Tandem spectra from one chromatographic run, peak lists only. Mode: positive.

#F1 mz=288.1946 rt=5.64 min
147.0675 9.4
159.0568 3.1
174.0497 9.2
175.0624 53.5
176.0638 4.6
184.0746 3.8
185.1277 6.3
186.0563 30.2
188.0638 11.1
189.0738 3.8
200.0644 4.3
201.0898 4.3
202.0909 6.3
227.2019 2.9
259.1319 3.2
285.2367 2.9
286.1795 27.0
288.1916 100.0

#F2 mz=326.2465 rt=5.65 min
110.9938 6.3
148.9876 5.5
156.0405 4.9
159.0680 20.0
168.0145 6.3
172.0752 20.9
177.0479 6.1
184.0724 31.3
185.0782 12.9
186.0925 11.7
188.0708 5.3
209.0785 4.9
213.1205 5.5
225.1121 6.7
245.1005 7.6
266.1877 5.3
271.1086 5.1
326.2458 100.0

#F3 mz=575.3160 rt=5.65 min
104.9864 10.8
129.1117 7.7
215.1055 12.5
233.1082 25.9
241.1196 6.0
243.1331 5.7
257.1349 5.4
314.2417 5.7
350.2471 6.5
378.9418 5.7
379.1633 100.0
380.1559 8.8
407.2082 9.7
408.2250 6.8

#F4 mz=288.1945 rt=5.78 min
119.0733 3.8
147.0719 6.6
148.0708 4.7
154.0640 5.9
159.0727 3.8
161.0890 6.2
162.0369 3.8
174.0496 15.1
175.0620 36.4
176.0686 5.7
179.1062 3.6
183.0691 3.6
186.0581 31.5
188.0646 10.6
190.0778 4.2
247.1450 4.5
286.1801 42.1
288.1908 100.0

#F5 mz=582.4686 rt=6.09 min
102.0874 6.7
123.1158 14.9
234.0849 4.8
237.1572 5.4
278.1865 6.9
286.1743 6.1
297.2021 5.6
300.0882 10.4
311.2891 30.5
312.3023 19.3
368.3511 100.0
369.3587 14.7
385.2265 7.8
394.3838 9.3
396.3864 6.9
435.2008 5.8
435.3087 13.4
582.4717 15.4

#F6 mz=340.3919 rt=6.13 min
175.0564 6.3
177.1833 5.9
276.1801 6.2
330.1904 4.0
338.2544 4.2
340.3883 100.0

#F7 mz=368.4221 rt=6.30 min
185.0490 2.5
203.1064 1.6
324.3228 2.9
368.4236 100.0

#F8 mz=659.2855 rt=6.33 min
259.1723 5.6
271.2128 5.9
283.2907 6.2
392.1575 5.6
495.2789 5.4
511.3235 9.6
520.2556 5.6
583.2664 5.6
659.2852 100.0

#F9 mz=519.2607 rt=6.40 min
137.8221 5.6
147.1183 5.5
218.1279 4.5
243.1429 5.6
251.1393 3.4
252.0392 3.3
339.2402 3.4
363.1666 13.9
387.3761 3.0
479.2816 3.4
515.3828 3.9
519.2584 100.0

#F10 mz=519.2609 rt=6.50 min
189.1736 1.8
251.0438 3.7
251.1392 2.7
252.0460 2.0
275.2804 2.5
307.1063 10.2
314.2186 1.8
363.1709 12.9
364.1698 2.4
369.6675 1.8
418.2470 2.2
419.2363 2.4
477.5107 1.9
503.2308 2.7
503.3843 2.4
516.2612 3.9
517.2618 1.9
519.2593 100.0

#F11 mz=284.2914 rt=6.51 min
79.0524 9.2
88.0748 8.5
97.0941 11.6
116.1148 9.6
139.1121 7.8
144.1413 9.9
146.0609 8.9
158.1574 7.8
167.1313 8.5
174.0494 17.1
175.0685 7.5
186.0540 52.2
187.0578 8.2
191.1690 10.6
195.1734 10.9
202.0906 10.9
227.0959 9.2
284.2939 100.0

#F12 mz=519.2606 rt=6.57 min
135.1194 4.6
217.1129 6.0
228.0293 4.6
248.2189 3.2
251.0490 3.5
253.0629 4.6
307.1212 11.1
362.1938 4.2
363.1700 8.5
441.3262 3.7
503.2570 3.7
504.2299 2.9
516.4554 4.2
517.5424 3.8
519.2590 100.0

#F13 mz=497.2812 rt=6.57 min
107.0870 5.8
213.0791 10.3
262.1579 9.4
269.1081 10.0
279.1550 7.5
325.1799 6.1
326.1844 8.1
373.1451 8.9
385.1721 5.6
397.2628 8.9
441.2154 25.8
442.2318 8.1
449.3028 5.8
495.3316 5.8
495.3803 6.7
497.2866 100.0

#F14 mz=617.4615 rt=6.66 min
97.0628 11.4
158.9603 8.6
175.0855 6.8
261.1779 16.4
269.1808 7.1
272.2012 10.7
288.1940 11.4
310.3103 7.9
411.2700 6.8
441.2317 8.6
519.2831 7.5
574.3120 10.0
615.4947 7.5
617.4596 100.0

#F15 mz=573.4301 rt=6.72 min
120.0421 10.9
276.1910 5.5
286.1776 15.5
287.1885 8.9
288.1900 17.5
295.7090 5.5
298.1585 5.7
473.2167 6.9
473.3138 6.9
483.5055 10.6
551.2074 7.8
573.4301 100.0

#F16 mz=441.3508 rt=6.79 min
199.1377 6.4
213.0823 4.6
283.2688 3.8
315.1562 5.0
361.3028 5.0
399.2558 13.8
401.2794 5.6
403.2926 8.4
419.3033 5.0
439.4107 7.2
441.3513 100.0

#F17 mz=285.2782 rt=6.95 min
93.0482 7.7
104.0543 11.6
146.0565 18.2
174.0493 9.3
175.0651 30.1
184.0707 10.4
186.0548 100.0
187.0577 27.8
188.0677 14.3
189.0903 18.5
198.0871 10.4
200.0026 8.9
200.0748 8.1
201.0859 7.3
202.0859 17.8
214.0851 8.9
228.0992 10.4

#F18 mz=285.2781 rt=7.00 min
118.0597 14.7
146.0531 11.7
156.0401 16.0
175.0634 54.1
186.0509 100.0
187.0571 22.5
188.0657 40.7
189.0805 24.7
198.0961 13.9
200.0685 25.1
201.1220 9.1
202.0864 14.7
226.2128 11.3
228.0958 10.0

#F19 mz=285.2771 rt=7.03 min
130.0697 10.8
146.0605 38.6
147.0722 9.8
161.0731 10.5
174.0537 20.0
175.0647 61.7
186.0526 100.0
187.0646 16.9
188.0775 13.6
189.0776 10.5
198.0925 11.9
200.0754 14.9
201.0775 7.8
202.1148 8.8
242.1901 8.5
282.1021 6.8

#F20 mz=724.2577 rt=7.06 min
226.9548 4.1
359.0498 4.3
399.0764 8.3
415.1042 5.7
417.1130 5.2
433.1132 4.0
667.2036 13.9
669.2050 9.2
683.2338 100.0
684.2333 29.8
685.2327 35.4
686.2300 10.2
721.3491 4.2
722.3494 5.2

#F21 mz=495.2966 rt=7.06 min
97.1009 9.1
149.0037 10.7
211.0790 6.3
217.1040 7.0
273.1813 5.0
278.1448 7.3
395.3096 7.3
425.3384 6.0
442.2115 5.2
492.4254 6.3
493.3726 5.7
495.3000 100.0

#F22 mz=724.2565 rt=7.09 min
226.9528 6.0
333.0273 6.2
335.0293 6.2
359.0449 9.4
399.0828 4.9
415.1100 12.4
417.1050 6.3
627.1772 4.9
667.1951 18.4
668.2063 8.5
669.1925 5.9
670.2022 5.4
683.2345 100.0
684.2358 39.0
685.2307 51.4
686.2282 8.8
721.3604 5.1
722.3672 7.5

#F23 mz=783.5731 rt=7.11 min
301.1370 10.6
393.2948 100.0
394.2937 13.4
395.2939 4.8
413.2641 45.0
414.2673 17.1

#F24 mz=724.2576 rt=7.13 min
242.1992 5.4
333.0254 4.2
359.0447 5.3
415.1080 7.9
435.1197 8.4
667.1962 13.4
668.2041 8.8
669.2100 5.5
683.2302 100.0
684.2326 22.0
685.2335 29.8
686.2274 13.9

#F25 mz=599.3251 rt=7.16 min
260.1606 26.2
261.1651 4.9
597.4794 1.2
599.3192 100.0

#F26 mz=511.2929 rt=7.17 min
95.0878 43.6
172.1111 38.2
211.0815 54.5
260.1981 56.4
300.2402 47.3
465.3423 34.5
467.3341 54.5
468.3999 36.4
471.0939 56.4
507.2986 61.8
508.2908 100.0
508.4059 49.1
509.3300 60.0

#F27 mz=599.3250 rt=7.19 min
260.1673 2.2
522.4398 0.7
599.3230 100.0

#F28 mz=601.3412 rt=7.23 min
226.9482 0.6
599.3257 10.2
601.3422 100.0

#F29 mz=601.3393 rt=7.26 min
178.1604 7.5
189.1735 7.0
260.1737 5.2
288.1828 5.4
302.1781 4.7
362.9210 4.8
369.9493 5.7
431.3518 8.2
478.5558 7.2
505.2837 9.0
529.4269 4.3
535.4175 6.3
563.2441 3.8
565.3186 4.1
576.4059 3.8
584.3605 5.4
599.3165 57.0
601.3379 100.0

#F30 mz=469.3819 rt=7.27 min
172.1146 12.9
208.0787 9.6
228.0863 9.6
282.2405 5.1
288.1936 7.3
311.2911 10.4
341.2270 5.8
425.2731 3.5
426.3429 4.6
427.2939 6.3
431.3349 6.6
446.3203 5.6
466.3633 6.3
466.5091 4.3
467.2539 4.8
467.3780 7.6
469.3835 100.0

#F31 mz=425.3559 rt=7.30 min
101.8617 6.7
163.1500 5.0
225.1783 5.0
277.1763 6.9
283.2047 6.1
378.3204 7.1
380.3938 5.6
423.3207 9.4
425.3587 100.0

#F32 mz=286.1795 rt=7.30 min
144.0798 4.6
146.0573 18.3
148.0782 7.9
168.0717 4.6
175.0603 79.7
178.7988 4.2
186.0520 54.4
187.0749 8.8
188.0670 36.6
202.0822 5.9
272.2004 6.4
284.3322 9.0
286.1763 100.0

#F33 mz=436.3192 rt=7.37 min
174.1005 9.6
242.1804 6.5
283.2599 9.6
365.2943 6.2
378.2233 6.2
380.2604 5.6
406.2578 7.6
420.2784 8.2
421.2983 6.2
433.3499 6.5
434.3773 12.7
436.3240 100.0

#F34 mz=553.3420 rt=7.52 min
263.2423 5.5
289.1363 4.1
441.2095 14.9
497.2790 100.0
498.2820 13.0
513.4169 4.0
550.6262 10.6
551.3520 4.3
551.6245 10.2

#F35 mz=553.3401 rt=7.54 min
122.0969 4.3
158.9601 4.8
298.3673 4.6
385.1499 5.2
415.3126 5.2
441.2078 18.6
450.3695 7.0
497.2759 100.0
498.2802 20.2
550.6257 15.7
551.3737 6.2
551.6365 5.2
551.7756 4.8

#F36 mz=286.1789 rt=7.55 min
146.0531 11.1
147.0672 18.1
161.0322 10.6
174.0410 8.4
175.0607 60.6
186.0530 100.0
187.0578 15.5
188.0795 13.7
199.0933 10.2
201.0863 12.4
202.0815 35.0
203.0977 9.7
226.0596 8.4
231.1095 12.8
244.1277 10.2
286.1754 71.7

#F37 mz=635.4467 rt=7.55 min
90.9695 5.6
122.0969 5.2
158.9601 4.7
217.1028 5.2
225.1500 6.1
226.9483 20.2
283.2696 4.5
311.2876 3.5
333.3019 4.2
363.2368 4.2
506.9085 3.7
509.3075 6.3
510.3876 3.5
550.3690 3.5
591.3618 5.0
632.4857 4.0
633.4221 4.9
635.4490 100.0

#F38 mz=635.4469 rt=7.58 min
140.9982 4.9
173.0755 4.9
226.9534 17.8
276.1063 4.9
283.2485 4.7
362.3873 6.1
363.2615 4.0
420.2381 3.4
425.8758 4.4
509.3074 5.9
513.4457 4.4
633.3301 4.4
635.4508 100.0

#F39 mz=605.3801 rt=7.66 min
234.0755 4.7
251.1503 4.7
265.9597 4.5
537.3914 100.0
537.7928 8.0
538.3957 25.2
539.3942 11.3
540.3977 4.7
563.4511 4.9
603.5483 4.9

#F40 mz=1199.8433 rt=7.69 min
537.3907 100.0
538.3901 23.1
539.3890 4.9
685.4291 12.9
686.4343 7.1

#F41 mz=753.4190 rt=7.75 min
685.4402 100.0
686.4454 52.0
687.4440 17.5

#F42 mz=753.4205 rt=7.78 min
94.0600 6.8
353.2257 4.1
381.3051 5.8
617.4987 4.2
685.4354 100.0
686.4372 36.2
687.4528 11.9
751.6165 4.2

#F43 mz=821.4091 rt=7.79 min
153.1485 5.6
158.9611 6.4
161.1077 37.8
162.1109 10.6
548.9828 6.2
677.8515 8.4
685.4305 100.0
686.4332 41.7
687.4452 9.0

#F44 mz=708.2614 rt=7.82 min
292.9957 11.0
315.0478 7.4
383.0750 12.2
385.0803 9.5
417.1124 9.1
435.1095 7.7
551.3270 8.3
595.1381 9.4
607.3904 15.4
651.2026 17.2
663.4600 7.7
667.2384 100.0
668.2367 42.0
669.2326 47.3
670.2360 11.8
685.2439 9.1
687.2546 7.6
708.2572 8.5

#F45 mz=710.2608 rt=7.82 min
299.0206 7.4
317.0368 8.1
383.0794 12.8
417.1233 8.7
439.1975 6.6
461.0663 7.4
463.0367 6.6
495.2509 8.5
551.3107 13.1
607.3885 10.5
651.2037 21.3
653.2018 7.7
667.2352 100.0
668.2307 35.5
669.2339 49.2
670.2396 17.8
672.2343 6.7
708.2646 7.1

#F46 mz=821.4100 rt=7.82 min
157.1725 5.2
158.1118 9.0
159.0924 5.7
160.1237 12.0
161.1068 28.3
162.1143 7.6
330.9080 9.0
480.3689 6.0
684.9576 4.1
685.4326 100.0
686.4368 48.4
687.4613 8.7
690.6839 6.5
817.5860 5.4
819.6651 6.0

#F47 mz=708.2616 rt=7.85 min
299.0232 15.7
317.0374 9.7
333.0251 9.7
383.0663 13.2
384.0817 9.2
439.1898 26.9
440.2157 9.2
495.2549 39.1
551.3364 22.6
607.3836 33.3
608.3884 11.4
651.2003 16.9
663.4422 30.6
667.2329 100.0
668.2379 26.9
669.2242 45.3
670.2275 12.4
685.2736 10.4

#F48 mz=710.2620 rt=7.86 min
383.0806 21.1
439.1971 57.5
440.2005 21.8
495.2596 47.0
551.3267 26.0
552.3230 20.0
574.2791 14.0
607.3804 54.4
608.3801 20.0
653.2028 14.0
663.4345 21.4
664.4527 24.6
667.2308 100.0
668.2352 24.9
669.2234 48.1
670.2338 21.4
671.2263 15.1
706.2667 16.8

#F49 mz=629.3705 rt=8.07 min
104.0744 9.1
123.0997 6.0
195.0863 9.1
216.9254 5.7
226.9337 8.6
255.2278 7.0
292.9652 9.3
298.2917 7.0
298.9196 4.9
303.2664 4.9
502.9291 5.7
533.8093 7.0
559.4411 5.2
592.3571 5.7
627.5865 7.5
629.3699 100.0

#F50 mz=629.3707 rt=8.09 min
158.9640 5.7
168.9072 4.8
200.9498 5.0
201.1667 6.6
226.9445 15.6
240.9602 6.3
248.2074 8.1
255.2258 6.6
269.2424 6.6
283.2794 4.3
323.2304 7.9
326.3090 4.3
496.2856 6.3
581.4809 6.1
583.4808 4.8
612.5977 5.4
627.5836 8.8
629.3719 100.0

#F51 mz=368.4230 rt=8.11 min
188.9626 4.9
255.1851 7.0
324.3200 7.8
368.4202 100.0

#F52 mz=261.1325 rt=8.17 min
146.0536 36.1
147.0679 16.1
159.0650 23.2
175.0622 100.0
176.0713 20.6
186.0832 16.1
188.0669 20.6
189.0777 12.9
259.1528 16.8

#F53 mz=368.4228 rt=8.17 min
210.8377 4.5
261.1268 5.1
294.2316 4.5
324.3299 11.8
368.4268 100.0

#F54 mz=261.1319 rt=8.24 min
146.0642 42.1
175.0585 100.0
188.0689 69.8
233.1205 19.8
261.1350 71.4

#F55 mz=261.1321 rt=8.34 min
146.0755 10.5
147.0664 14.5
148.0699 12.7
158.0524 8.6
172.0779 18.6
175.0600 100.0
176.0641 12.7
177.0654 10.5
188.0616 32.3
248.1265 14.5

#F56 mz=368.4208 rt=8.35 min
242.8632 7.6
283.2681 9.6
324.3060 5.3
368.4194 100.0

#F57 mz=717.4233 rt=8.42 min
151.1121 10.9
193.1674 5.1
242.9211 10.9
256.9624 5.7
315.2158 4.7
332.1414 6.0
358.3114 4.5
399.3760 4.5
441.2231 6.6
442.2253 6.2
497.2807 100.0
498.2720 28.7
499.2770 10.5
499.3767 6.2
515.3134 4.9
544.9318 7.2
648.5837 6.0
713.4573 8.8

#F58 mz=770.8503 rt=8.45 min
90.9747 8.9
158.9665 28.8
226.9526 100.0
227.9534 8.0
294.9354 12.2
302.0378 5.1
362.9257 26.8
363.9388 5.5
409.7248 5.8
430.9136 13.6
498.9239 5.8
547.9260 4.5

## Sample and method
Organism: Pseudomonas aeruginosa
MS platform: microTOF LC
Extract: ethyl acetate/methanol
Strain: PA14
Genotype: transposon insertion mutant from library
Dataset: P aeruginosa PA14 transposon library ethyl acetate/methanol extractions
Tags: proteomics
